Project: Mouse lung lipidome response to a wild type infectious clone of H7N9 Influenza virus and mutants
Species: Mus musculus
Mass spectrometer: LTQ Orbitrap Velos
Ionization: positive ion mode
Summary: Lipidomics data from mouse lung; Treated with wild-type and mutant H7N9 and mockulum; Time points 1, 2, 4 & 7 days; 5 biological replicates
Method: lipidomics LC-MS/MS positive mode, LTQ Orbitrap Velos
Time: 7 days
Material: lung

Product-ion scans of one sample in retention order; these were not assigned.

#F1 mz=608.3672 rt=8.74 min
Mass	Intensity
491.266	13
503.101	22
507.257	17
508.376	14
510.469	54
545.426	20
547.897	10
548.616	13
553.309	20
563.379	47
564.400	22
572.116	12
590.430	100
591.421	71

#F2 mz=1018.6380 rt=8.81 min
Mass	Intensity
531.357	53
532.363	68
714.517	14
764.581	16
871.893	22
878.747	33
907.729	16
913.358	14
931.674	21
933.926	35
934.682	17
960.743	18
1000.608	39
1018.628	100

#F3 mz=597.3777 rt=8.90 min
Mass	Intensity
355.266	23
370.309	17
495.378	17
512.838	20
521.833	17
526.230	17
534.299	17
539.502	21
541.308	22
551.484	20
552.542	77
562.474	17
579.242	100
580.343	39

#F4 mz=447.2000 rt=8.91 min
Mass	Intensity
165.030	2
241.061	1
297.123	2
353.186	24
391.141	15
447.203	100

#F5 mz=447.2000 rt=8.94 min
Mass	Intensity
289.152	16
297.177	4
307.205	6
353.234	62
391.182	100
391.944	4
429.434	5
431.155	37
447.199	16

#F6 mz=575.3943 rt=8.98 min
Mass	Intensity
319.334	13
404.285	15
477.399	25
487.545	30
488.482	47
489.907	11
501.588	17
515.306	24
516.158	17
517.291	31
529.561	36
530.457	100
539.279	13
557.423	62

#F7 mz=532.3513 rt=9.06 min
Mass	Intensity
319.107	5
375.170	100
431.232	78
487.295	28
532.354	4

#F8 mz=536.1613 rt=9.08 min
Mass	Intensity
149.044	60
167.054	12
221.083	13
223.062	10
281.050	79
299.060	100
326.964	5
341.016	11
344.974	22
359.027	16
377.175	9
378.179	11
415.035	43
434.242	11

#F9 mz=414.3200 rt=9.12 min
Mass	Intensity
144.984	9
193.201	13
211.109	30
217.183	7
235.287	5
270.249	5
313.206	4
337.322	6
351.279	7
355.324	21
369.185	100
396.367	6
397.266	13
414.317	75

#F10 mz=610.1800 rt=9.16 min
Mass	Intensity
149.044	17
221.083	25
225.042	3
239.094	13
266.998	4
281.050	14
285.008	31
299.060	19
344.975	6
355.068	100
400.982	10
415.034	8
418.994	7

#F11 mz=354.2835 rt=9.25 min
Mass	Intensity
103.053	100
175.074	82
266.918	6
309.295	3
336.387	14
337.218	36

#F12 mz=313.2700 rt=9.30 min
Mass	Intensity
90.982	27
128.959	14
149.080	14
183.130	21
201.150	14
205.064	100
239.074	34
253.237	62
257.275	12
271.249	39
277.271	12
281.224	16
295.225	73
296.219	13

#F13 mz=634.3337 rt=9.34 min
Mass	Intensity
141.083	6
465.221	5
494.270	4
506.259	26
520.278	55
532.287	9
551.341	27
563.310	3
565.348	100
603.469	4
617.393	49

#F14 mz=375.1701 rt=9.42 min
Mass	Intensity
263.045	48
319.108	100
375.170	52

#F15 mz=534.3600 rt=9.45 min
Mass	Intensity
195.001	8
375.173	8
376.173	49
377.176	56
431.227	5
432.235	44
433.238	100
488.297	11
489.301	71
534.358	33

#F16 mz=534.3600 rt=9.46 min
Mass	Intensity
432.263	13
433.266	18
488.383	44
489.315	100
489.952	5

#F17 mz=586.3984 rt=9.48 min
Mass	Intensity
431.377	17
480.328	8
484.184	8
487.418	100
488.260	9
505.378	10
523.490	16
526.343	16
541.271	19
545.294	6
551.591	6
568.412	21
569.582	32
570.713	7

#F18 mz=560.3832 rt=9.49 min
Mass	Intensity
184.066	15
431.110	16
439.228	15
461.390	22
462.438	15
475.492	12
487.281	13
493.800	18
497.460	33
500.442	19
515.325	58
525.479	27
542.396	100
543.453	41

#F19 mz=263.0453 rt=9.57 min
Mass	Intensity
105.015	4
121.137	5
135.123	11
149.061	4
151.106	6
183.137	4
217.265	10
219.220	12
221.161	13
227.163	6
235.249	7
244.171	14
245.159	100
246.214	10

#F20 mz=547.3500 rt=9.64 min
Mass	Intensity
362.344	26
405.456	4
442.366	9
449.391	4
487.391	19
488.400	6
489.464	7
491.204	4
502.360	59
503.290	4
529.235	80
530.446	100
531.211	6
538.563	11

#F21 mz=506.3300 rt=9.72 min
Mass	Intensity
353.186	6
375.164	3
376.173	12
377.176	19
405.157	4
432.235	11
433.238	31
461.218	100
489.300	22

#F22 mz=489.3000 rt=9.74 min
Mass	Intensity
320.111	5
321.112	7
375.169	10
376.173	63
377.176	100
432.237	10
433.239	35

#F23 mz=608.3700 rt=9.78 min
Mass	Intensity
423.354	20
465.203	22
478.397	20
510.514	28
515.982	17
521.307	34
522.994	18
545.427	31
548.382	35
549.354	17
562.532	19
563.399	44
590.342	100
591.374	76

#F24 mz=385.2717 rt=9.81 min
Mass	Intensity
159.059	13
199.141	13
241.289	26
255.226	28
269.252	11
273.158	10
293.238	16
311.322	20
322.091	12
325.357	11
338.325	13
340.196	37
367.277	100
368.415	16

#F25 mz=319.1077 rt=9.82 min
Mass	Intensity
187.143	12
263.045	100
319.108	36

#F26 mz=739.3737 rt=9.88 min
Mass	Intensity
363.254	23
545.503	33
553.901	38
554.596	69
620.735	37
623.550	22
627.627	25
641.588	75
654.464	46
676.498	20
695.718	26
712.382	26
721.458	100
722.609	39

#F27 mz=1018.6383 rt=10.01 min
Mass	Intensity
463.535	16
509.245	17
531.447	38
532.431	41
700.715	20
856.606	17
871.305	18
878.547	100
891.410	17
931.692	20
937.369	15
958.549	20
1001.180	33
1014.032	27

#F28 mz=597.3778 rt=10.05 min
Mass	Intensity
340.413	18
356.329	33
443.463	17
456.401	24
485.426	14
505.342	75
509.097	18
515.301	25
539.372	16
541.367	34
552.485	38
565.432	39
579.345	100
580.305	44

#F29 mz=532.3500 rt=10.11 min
Mass	Intensity
319.108	4
375.170	100
431.232	77
487.294	29
532.352	5

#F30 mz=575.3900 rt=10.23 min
Mass	Intensity
390.299	45
404.150	22
477.495	17
487.313	26
488.365	70
490.328	34
501.429	21
517.281	61
530.280	99
531.305	23
539.558	20
540.449	16
557.438	100
575.387	45

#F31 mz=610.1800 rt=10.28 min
Mass	Intensity
149.044	22
167.054	4
221.083	31
225.041	3
239.093	15
266.997	6
281.050	17
285.008	38
299.060	20
344.974	6
355.068	100
400.982	13
415.034	10
418.992	8

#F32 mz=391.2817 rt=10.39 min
Mass	Intensity
71.088	12
113.065	33
148.970	100
166.996	19
260.990	30
279.092	97
279.767	5
373.168	5

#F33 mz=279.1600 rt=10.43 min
Mass	Intensity
148.987	23
205.002	100
223.185	5
261.222	26

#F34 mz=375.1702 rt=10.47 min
Mass	Intensity
263.045	50
319.108	100
375.170	53

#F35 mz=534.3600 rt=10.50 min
Mass	Intensity
176.992	5
195.002	23
222.012	4
340.291	8
375.171	10
376.173	44
377.177	51
431.233	4
432.236	45
433.238	100
488.300	9
489.302	70
534.354	28

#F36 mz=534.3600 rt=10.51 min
Mass	Intensity
194.967	3
432.262	10
433.261	21
488.382	18
489.366	100
516.350	10

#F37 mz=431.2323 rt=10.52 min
Mass	Intensity
98.984	100
149.044	3
208.952	18
210.949	10
319.108	14
343.014	9
361.024	13
375.171	18

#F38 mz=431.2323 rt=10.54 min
Mass	Intensity
209.012	3
318.945	26
320.930	48
321.827	4
341.159	4
343.053	26
375.191	100
376.118	4
413.269	6

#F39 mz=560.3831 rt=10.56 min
Mass	Intensity
388.408	29
417.273	10
439.279	13
455.347	23
462.429	13
479.392	16
481.441	11
497.302	34
501.226	16
514.107	26
515.441	48
525.216	20
542.462	100
543.401	51

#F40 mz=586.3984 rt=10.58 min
Mass	Intensity
265.209	6
323.267	7
435.362	10
465.268	8
481.384	7
487.463	10
500.485	5
523.374	27
528.175	5
540.093	5
541.497	14
550.838	5
568.251	24
569.465	100

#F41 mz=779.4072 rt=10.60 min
Mass	Intensity
185.077	20
187.093	12
331.208	100
647.453	7

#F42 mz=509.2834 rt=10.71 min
Mass	Intensity
101.946	10
116.967	50
118.131	12
135.058	12
176.133	11
297.894	14
321.965	12
329.222	18
352.274	12
413.077	15
453.214	100
454.220	20
475.979	11
491.935	13

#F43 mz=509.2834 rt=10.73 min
Mass	Intensity
337.328	61
422.344	12
446.389	10
449.268	12
451.266	13
453.328	23
454.465	7
464.256	9
465.282	13
473.395	34
491.262	80
492.166	26
500.751	7
509.288	100

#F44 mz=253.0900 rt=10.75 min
Mass	Intensity
123.083	4
125.040	5
137.095	6
147.119	4
151.128	5
176.965	6
193.068	17
194.993	45
197.171	11
207.097	12
210.955	54
217.105	23
235.127	100
236.038	5

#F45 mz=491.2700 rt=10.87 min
Mass	Intensity
185.215	8
337.409	36
375.337	8
391.262	11
428.262	9
431.149	16
432.358	36
435.181	15
446.312	18
447.818	8
455.173	15
473.316	100
474.372	28
482.936	20

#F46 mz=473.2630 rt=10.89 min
Mass	Intensity
147.028	5
154.940	12
211.096	16
245.175	17
263.224	4
319.287	18
337.269	100
338.153	4
400.359	9
417.245	4
428.376	13
455.343	9
456.254	5
464.724	4

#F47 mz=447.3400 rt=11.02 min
Mass	Intensity
99.014	11
141.031	31
288.294	9
289.131	44
307.122	23
341.056	3
343.050	4
384.196	6
388.192	3
401.054	3
402.233	5
429.260	19
430.376	7
431.122	100

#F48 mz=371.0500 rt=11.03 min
Mass	Intensity
116.967	18
195.035	100
268.948	8
285.008	7
310.995	9
329.005	9
353.042	4
355.067	8
371.052	3

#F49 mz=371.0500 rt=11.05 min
Mass	Intensity
129.006	9
147.061	9
194.938	6
241.176	13
259.158	34
268.217	6
295.018	4
311.172	5
329.008	29
353.229	13
355.014	100

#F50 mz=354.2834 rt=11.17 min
Mass	Intensity
103.065	100
175.041	73
267.044	7
309.249	7
336.372	10
337.224	41

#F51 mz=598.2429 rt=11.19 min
Mass	Intensity
449.167	100
449.887	5
494.274	27
535.444	3
553.232	19
580.615	4

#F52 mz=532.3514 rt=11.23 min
Mass	Intensity
319.108	4
375.170	100
431.232	76
487.295	28
532.353	5

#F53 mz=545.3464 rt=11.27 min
Mass	Intensity
424.109	12
440.327	13
447.301	15
460.174	10
469.529	11
482.437	13
484.327	22
485.306	34
487.230	14
499.883	17
501.402	17
509.347	11
527.411	100
528.340	29

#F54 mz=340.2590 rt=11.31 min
Mass	Intensity
155.125	11
255.026	10
280.202	10
281.030	10
282.211	17
291.883	9
294.239	15
295.226	53
298.313	19
304.251	12
311.324	11
322.289	100
323.302	20
325.192	13

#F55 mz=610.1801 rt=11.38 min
Mass	Intensity
149.044	20
167.054	4
221.083	32
239.093	14
266.997	5
281.050	16
285.008	35
299.060	21
344.974	6
355.068	100
400.982	14
415.034	9
418.993	8

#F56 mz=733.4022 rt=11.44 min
Mass	Intensity
185.021	40
187.135	6
230.180	12
256.100	6
285.257	6
504.317	8
527.290	29
587.375	72
589.346	16
601.347	100
658.399	12
715.779	6
716.760	7
733.410	5

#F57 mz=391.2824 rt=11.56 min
Mass	Intensity
71.066	13
113.062	31
148.926	100
166.956	20
261.069	19
279.072	97
373.296	9

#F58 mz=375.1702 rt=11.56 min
Mass	Intensity
263.045	100
319.108	80
375.170	18

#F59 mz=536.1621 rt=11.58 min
Mass	Intensity
147.065	4
149.044	57
167.054	13
221.083	11
223.062	10
225.042	3
239.093	6
281.049	79
299.060	100
326.964	6
341.016	11
344.974	23
359.026	15
415.034	45

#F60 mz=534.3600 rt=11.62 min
Mass	Intensity
195.001	7
340.292	4
375.172	6
376.173	35
377.176	52
431.232	4
432.236	41
433.237	100
488.297	9
489.301	78
534.358	34

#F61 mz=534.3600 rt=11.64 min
Mass	Intensity
432.290	10
433.285	21
488.337	19
489.356	100

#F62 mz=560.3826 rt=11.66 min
Mass	Intensity
269.312	9
403.302	13
444.711	6
450.444	6
459.288	7
462.475	6
471.551	5
487.480	9
497.239	14
500.372	5
515.390	100
525.196	10
542.370	18
543.443	40

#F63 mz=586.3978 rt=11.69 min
Mass	Intensity
354.145	10
431.370	11
487.397	100
489.434	12
510.360	12
523.439	43
525.456	16
526.294	27
528.457	11
541.413	42
550.540	20
568.450	51
569.457	79
586.394	35

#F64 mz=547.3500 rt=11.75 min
Mass	Intensity
362.293	21
405.456	4
441.372	3
442.409	7
487.369	15
488.441	7
502.277	21
529.408	43
530.424	100
538.685	13

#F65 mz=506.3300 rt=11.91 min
Mass	Intensity
184.072	13
263.045	6
272.259	5
302.689	5
319.074	5
375.165	10
376.172	45
377.176	66
390.239	5
432.238	28
433.238	100
442.285	5
464.085	5
489.300	63

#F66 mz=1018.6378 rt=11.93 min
Mass	Intensity
531.378	100
532.321	91
532.960	8
534.305	3
846.870	3
983.440	3

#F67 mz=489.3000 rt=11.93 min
Mass	Intensity
319.109	7
320.111	26
321.113	17
375.168	9
376.173	63
377.176	100
433.237	10

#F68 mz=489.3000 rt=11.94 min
Mass	Intensity
376.195	7
377.179	10
431.420	3
432.297	31
433.283	100

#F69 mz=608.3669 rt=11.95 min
Mass	Intensity
297.238	20
503.309	43
510.525	65
521.729	32
545.449	33
548.105	41
549.245	27
550.243	29
552.365	41
563.476	46
564.483	18
567.358	21
590.402	73
591.442	100

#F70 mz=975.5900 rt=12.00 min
Mass	Intensity
263.104	5
264.050	4
319.077	12
320.148	7
375.136	46
376.181	52
377.197	20
431.218	41
432.237	43
433.221	22
487.331	56
488.355	100
489.371	57
919.505	4

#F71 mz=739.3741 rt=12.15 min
Mass	Intensity
355.065	19
361.441	23
489.283	20
545.420	27
554.600	67
634.538	21
641.684	29
652.274	27
680.824	23
695.464	19
704.395	20
707.676	40
721.572	100
722.473	33

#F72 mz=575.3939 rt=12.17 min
Mass	Intensity
319.283	10
390.375	95
403.454	8
404.395	13
439.144	10
487.460	16
488.340	34
501.424	9
516.603	9
517.406	76
529.849	30
530.531	100
533.409	8
557.450	62

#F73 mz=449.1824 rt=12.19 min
Mass	Intensity
146.936	9
242.957	100
313.218	8
404.216	11
417.134	26

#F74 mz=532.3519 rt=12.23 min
Mass	Intensity
319.108	4
375.170	100
431.232	78
487.294	27
532.352	5

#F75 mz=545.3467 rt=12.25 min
Mass	Intensity
184.029	83
184.974	21
526.470	10
527.352	100

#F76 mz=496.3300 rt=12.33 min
Mass	Intensity
104.054	7
184.042	19
184.999	9
186.013	5
451.353	3
476.363	4
477.372	19
478.340	100
479.275	4

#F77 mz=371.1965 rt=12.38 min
Mass	Intensity
101.059	6
116.967	18
159.020	30
165.030	3
195.035	76
211.051	3
215.082	38
268.948	7
285.008	6
310.995	5
329.006	4
355.068	4
371.196	100

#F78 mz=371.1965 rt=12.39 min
Mass	Intensity
129.017	6
147.002	6
158.991	12
195.021	6
215.062	28
241.117	8
259.155	26
329.030	24
353.138	8
355.108	100

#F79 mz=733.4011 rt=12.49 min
Mass	Intensity
110.096	4
116.070	13
139.122	3
184.072	6
185.127	100
187.143	10
199.143	5
230.185	14
244.201	4
285.227	5
504.224	10
587.298	4
589.312	5
733.402	8

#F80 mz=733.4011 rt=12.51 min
Mass	Intensity
185.086	43
187.230	7
199.131	6
230.275	13
244.136	6
256.171	7
285.232	7
504.254	7
549.473	6
587.415	73
589.415	15
601.389	100
658.532	24
716.665	10

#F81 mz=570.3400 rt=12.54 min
Mass	Intensity
104.107	45
105.110	13
124.999	7
167.979	8
184.072	100
185.076	35
185.989	3
186.077	20
509.201	11
552.335	3

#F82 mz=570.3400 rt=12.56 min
Mass	Intensity
184.007	14
184.982	6
385.219	4
509.213	11
552.364	100
553.393	10

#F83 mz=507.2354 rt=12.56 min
Mass	Intensity
104.107	10
146.981	13
155.009	6
176.991	44
184.072	21
195.002	100
196.005	9
269.038	10
313.272	36
314.274	29
415.221	12
416.222	10
433.228	6
490.255	5

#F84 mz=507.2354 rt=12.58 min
Mass	Intensity
194.923	73
197.964	19
311.275	14
354.374	18
384.341	14
415.266	40
416.330	32
421.279	19
445.309	14
458.662	12
463.307	17
465.318	14
489.260	69
490.281	100

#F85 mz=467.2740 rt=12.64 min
Mass	Intensity
215.044	10
371.299	14
389.272	31
404.280	17
407.341	17
409.262	15
411.272	11
421.457	47
422.404	77
431.311	20
435.185	44
449.234	100
450.296	31
459.497	11

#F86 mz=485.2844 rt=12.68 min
Mass	Intensity
94.877	1
95.984	2
131.117	2
150.915	2
240.932	1
454.371	2
461.009	2
485.278	100

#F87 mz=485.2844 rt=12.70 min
Mass	Intensity
267.124	24
273.246	26
291.331	36
297.176	26
359.230	94
422.367	79
425.273	28
427.150	36
429.260	47
440.359	80
442.177	23
467.357	100
468.337	41
477.015	47

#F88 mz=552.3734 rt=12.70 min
Mass	Intensity
104.106	8
124.999	16
129.845	4
146.965	3
155.808	3
163.014	18
181.025	9
182.029	5
184.072	100
271.201	3
354.039	3
436.831	4
492.253	16
493.259	34

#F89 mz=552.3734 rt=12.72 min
Mass	Intensity
184.112	8
371.204	6
445.146	6
454.497	11
459.448	10
491.690	6
492.315	32
493.360	39
494.484	100
507.512	11
510.035	6
534.378	35
535.286	42
543.822	8

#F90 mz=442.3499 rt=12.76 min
Mass	Intensity
144.958	47
165.029	11
221.132	43
239.207	100
242.232	11
245.168	33
263.240	30
271.120	19
281.261	11
379.296	24
383.233	85
397.275	95
424.214	23
425.258	15

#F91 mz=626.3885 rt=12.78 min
Mass	Intensity
221.172	5
223.135	4
295.054	4
297.061	5
371.187	7
441.381	23
505.291	4
563.370	7
566.410	12
567.245	8
568.397	100
569.501	5
608.454	18
609.505	9
